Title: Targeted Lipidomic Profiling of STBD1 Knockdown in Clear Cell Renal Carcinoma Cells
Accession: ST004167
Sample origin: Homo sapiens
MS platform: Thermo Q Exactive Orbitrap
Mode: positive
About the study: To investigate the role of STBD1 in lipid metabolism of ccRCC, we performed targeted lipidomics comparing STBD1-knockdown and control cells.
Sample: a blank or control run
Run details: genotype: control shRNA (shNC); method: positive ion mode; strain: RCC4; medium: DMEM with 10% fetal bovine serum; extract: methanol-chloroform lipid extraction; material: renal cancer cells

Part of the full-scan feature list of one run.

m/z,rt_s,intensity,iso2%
949.2048,238,1.8e4,-
414.4312,240,2.8e4,-
703.5090,240,2.8e4,-
681.4962,241,3.6e4,-
638.4789,241,3.0e4,-
702.5209,241,1.9e4,-
701.8540,243,2.6e4,-
393.3705,243,2.5e4,-
491.4440,243,2.2e4,-
580.4198,243,2.1e4,-
948.7030,243,2.0e4,-
452.3141,243,2.0e4,-
426.4675,245,3.1e4,-
458.3971,245,2.4e4,-
288.2687,245,2.2e4,-
736.5451,245,2.0e4,-
436.3404,246,8.8e4,-
256.2272,246,7.0e4,-
746.5955,246,4.1e4,-
659.4828,246,3.7e4,-
511.2564,246,3.5e4,-
638.8146,246,2.9e4,-
278.2094,246,2.7e4,-
687.1778,246,2.5e4,-
735.8762,246,2.1e4,-
481.3313,246,1.7e4,-
747.5928,248,1.9e5,11
769.5749,248,9.6e4,-
443.2685,248,6.3e4,-
637.4693,248,3.9e4,-
789.4837,248,3.1e4,-
750.8863,248,2.4e4,-
548.2024,248,2.4e4,-
768.5784,248,2.3e4,-
501.2274,248,2.2e4,-
616.1903,248,2.1e4,-
677.4199,248,1.9e4,-
800.4958,250,3.4e5,21
381.2978,250,1.7e5,-
744.4364,250,1.4e5,20
758.4506,250,1.3e5,19
730.4172,250,9.8e4,20
1000.2381,250,2.7e4,-
618.1289,250,2.3e4,-
500.4678,251,2.7e5,7
772.4643,251,1.8e5,18
736.2109,251,2.2e4,-
327.2168,251,1.8e4,-
699.3751,253,3.6e5,19
565.3020,253,2.6e5,13
757.4282,253,2.2e5,-
743.4126,253,2.1e5,-
926.6895,253,1.2e5,-
431.2283,253,1.1e5,-
336.3261,253,6.4e4,-
593.4430,253,4.5e4,-
522.4501,253,3.7e4,-
672.5024,253,2.8e4,-
529.5310,255,6.3e4,-
441.4782,255,6.0e4,-
615.4562,255,4.3e4,-
507.4868,255,2.9e4,-
721.2007,255,2.8e4,-
358.3080,255,2.5e4,-
999.7358,255,1.8e4,-
784.9090,255,1.7e4,-
721.3568,256,3.6e5,20
737.3307,256,9.3e4,24
367.3361,256,3.8e4,-
623.8044,258,1.4e5,-
977.7230,258,1.7e4,-
391.2844,259,3.9e5,-
429.2405,259,2.9e5,6
279.1592,259,7.5e4,-
454.2931,259,7.2e4,-
571.4299,259,5.4e4,-
450.3582,259,3.5e4,-
721.5348,259,3.4e4,-
706.5247,259,2.8e4,-
657.8271,259,2.6e4,-
1051.2712,259,1.9e4,-
492.4055,259,1.9e4,-
769.8980,259,1.7e4,-
803.5439,261,9.7e4,-
549.4168,261,3.8e4,-
707.1936,263,2.0e4,-
312.3261,264,7.2e4,-
755.5577,264,2.2e4,-
643.8203,266,7.0e4,-
643.1518,267,1.1e5,-
436.3406,267,5.3e4,-
393.2982,267,4.6e4,-
272.2221,267,3.1e4,-
706.8595,267,2.9e4,-
278.2093,267,2.6e4,-
637.8110,267,2.0e4,-
249.2065,267,1.7e4,-
453.2292,269,3.7e5,-
439.2136,269,2.5e5,-
352.1085,269,1.8e5,-
478.4236,269,1.4e5,-
372.2933,269,9.9e4,-
955.7104,269,9.5e4,-
256.2271,269,6.3e4,-
217.1044,269,3.8e4,-
452.3138,269,2.1e4,-
549.9184,269,1.9e4,-
239.2249,269,1.7e4,-
401.3420,269,1.7e4,-
527.4040,271,3.5e4,-
406.3893,271,1.8e4,-
588.4228,271,1.7e4,-
566.4400,272,4.6e4,-
691.8494,274,1.8e4,-
643.4861,275,1.1e5,-
601.5889,275,3.6e4,-
957.2145,275,2.5e4,-
494.3613,279,2.2e4,-
338.0927,280,6.9e4,-
440.2173,280,3.7e4,-
512.4162,282,5.6e4,-
677.1742,282,3.5e4,-
458.4204,282,3.1e4,-
422.3034,282,3.0e4,-
241.1432,282,2.1e4,-
344.2279,282,2.0e4,-
265.0033,282,1.9e4,-
269.1744,282,1.7e4,-
681.3674,284,2.2e5,-
565.2484,284,1.0e5,-
654.3324,284,4.1e4,-
316.8698,284,3.0e4,-
352.2457,284,2.9e4,-
341.2681,284,2.3e4,-
395.4053,284,2.2e4,-
244.8704,284,2.0e4,-
237.1482,284,1.9e4,-
213.1483,284,1.9e4,-
740.5477,284,1.9e4,-
1263.5971,285,3.9e5,35
441.3552,285,3.5e5,-
419.3730,285,6.3e4,-
637.3053,285,4.1e4,-
750.0490,285,3.9e4,-
265.2162,285,3.8e4,-
272.9695,285,3.4e4,-
557.8067,285,3.2e4,-
420.3764,285,3.1e4,-
601.3911,285,3.0e4,-
724.4067,285,3.0e4,-
540.0260,285,2.9e4,-
306.8944,285,2.9e4,-
696.3109,285,2.9e4,-
642.2384,285,2.6e4,-
600.4365,285,2.6e4,-
325.2372,285,2.5e4,-
322.8866,285,2.5e4,-
202.1072,285,2.5e4,-
644.3505,285,2.4e4,-
432.2800,285,2.4e4,-
254.8993,285,2.4e4,-
308.8900,285,2.3e4,-
221.1533,285,2.2e4,-
726.2065,285,2.1e4,-
701.9573,285,2.0e4,-
384.8571,285,2.0e4,-
284.8703,285,2.0e4,-
225.1846,285,1.9e4,-
616.6068,285,1.9e4,-
312.2531,285,1.9e4,-
278.1750,285,1.9e4,-
210.1851,285,1.9e4,-
325.2731,285,1.8e4,-
694.3998,287,3.9e5,10
664.3527,287,1.1e5,-
1280.5747,287,4.1e4,-
725.8720,287,3.6e4,-
225.1482,287,2.9e4,-
626.0691,287,2.8e4,-
291.1941,287,2.5e4,-
355.2476,287,2.5e4,-
281.1744,287,2.4e4,-
452.8449,287,2.1e4,-
209.1171,287,1.9e4,-
243.1590,287,1.7e4,-
679.3636,289,2.4e5,-
662.4986,289,1.3e5,-
682.3675,289,8.7e4,-
666.3478,289,7.9e4,-
736.4471,289,4.6e4,-
657.1575,289,3.5e4,-
760.2288,289,3.2e4,-
251.1638,289,2.6e4,-
711.5302,289,2.5e4,-
711.2796,289,2.3e4,-
662.3370,289,2.3e4,-
904.6932,289,2.3e4,-
211.1326,289,2.2e4,-
207.1377,289,1.8e4,-
553.8035,289,1.8e4,-
